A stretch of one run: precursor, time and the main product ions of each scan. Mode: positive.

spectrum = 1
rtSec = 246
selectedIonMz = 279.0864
Mass	abundance
196.004	87
199.027	106
201.047	1000
201.075	121
201.837	102
202.049	128
203.005	91
205.013	404
210.009	98
210.993	109
213.124	132
219.039	140
219.059	702
219.144	132
220.099	94
238.050	185
245.084	94
256.965	113

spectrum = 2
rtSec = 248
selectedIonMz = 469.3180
Mass	abundance
197.023	187
200.953	257
226.953	230
242.930	289
262.922	471
267.029	182
283.178	1000
285.876	171
288.919	235
301.816	171
332.937	177
336.866	209
353.907	257
354.927	177
365.918	235
384.914	177
411.001	209
414.931	241

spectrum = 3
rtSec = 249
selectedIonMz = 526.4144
Mass	abundance
194.935	239
198.959	228
216.933	182
225.915	274
226.952	365
227.955	207
275.893	154
296.967	144
300.893	151
327.204	1000
328.205	189
355.980	147
411.879	140
467.860	179
469.327	182
485.811	140
509.392	154
523.590	232

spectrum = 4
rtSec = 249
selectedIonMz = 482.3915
Mass	abundance
200.965	173
226.952	136
278.896	146
283.171	1000
283.196	289
286.939	203
288.924	156
294.930	123
295.196	123
317.940	140
347.200	136
369.876	116
375.775	150
397.947	123
425.821	189
440.810	159
441.335	133
465.392	126

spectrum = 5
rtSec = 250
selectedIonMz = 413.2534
Mass	abundance
201.166	382
203.070	408
209.198	408
215.182	421
226.953	500
270.908	395
274.945	724
276.973	395
278.893	763
278.977	395
285.887	434
301.138	1000
306.979	395
326.948	500
338.969	408
357.027	395
411.178	395
411.380	434

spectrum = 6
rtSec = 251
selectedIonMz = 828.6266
Mass	abundance
214.936	74
226.951	1000
227.959	94
242.925	186
284.957	94
294.920	70
326.842	72
336.927	100
399.917	67
420.895	67
513.928	78
514.890	98
664.901	82
690.042	76
692.628	94
701.840	68
748.242	76
826.929	68

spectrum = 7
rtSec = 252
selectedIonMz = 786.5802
Mass	abundance
198.957	263
216.926	128
226.955	900
263.238	148
270.973	161
294.940	120
301.217	133
516.936	133
645.554	125
645.578	486
646.588	542
653.854	123
662.833	120
697.897	107
710.710	120
783.609	151
784.602	118
786.591	1000

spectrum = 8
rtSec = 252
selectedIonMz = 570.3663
Mass	abundance
198.962	168
200.955	256
226.949	1000
232.908	172
248.946	195
254.903	165
288.923	168
308.934	242
363.119	162
371.232	451
376.921	259
386.881	155
388.919	151
412.847	185
436.859	158
492.902	185
514.822	242
543.849	162

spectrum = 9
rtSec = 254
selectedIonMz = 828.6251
Mass	abundance
198.958	167
220.932	84
226.950	1000
226.971	132
227.953	68
258.892	68
288.932	75
412.897	70
413.908	64
430.893	101
430.899	139
430.922	123
447.903	68
569.362	66
766.928	70
781.703	84
812.510	88
827.037	94

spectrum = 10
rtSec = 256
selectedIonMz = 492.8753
Mass	abundance
200.945	172
220.924	268
222.894	187
226.948	258
228.961	163
231.125	201
269.954	158
270.951	158
283.178	364
288.919	1000
312.937	163
331.929	220
356.910	306
362.915	220
378.892	163
424.871	268
430.843	206
466.892	230

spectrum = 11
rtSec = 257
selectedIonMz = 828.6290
Mass	abundance
198.952	217
216.922	113
226.952	1000
226.974	81
242.926	163
256.959	129
288.924	84
294.929	88
310.917	120
404.917	84
413.908	99
498.896	104
524.884	79
566.417	93
566.893	102
583.237	79
707.533	84
826.648	111

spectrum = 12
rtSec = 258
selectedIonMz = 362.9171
Mass	abundance
196.935	196
197.888	123
202.874	160
225.059	219
226.950	1000
237.980	155
240.872	142
246.889	160
275.160	128
276.877	146
288.942	155
294.879	215
308.934	128
319.008	164
331.054	146
331.132	137
342.711	173
360.319	205
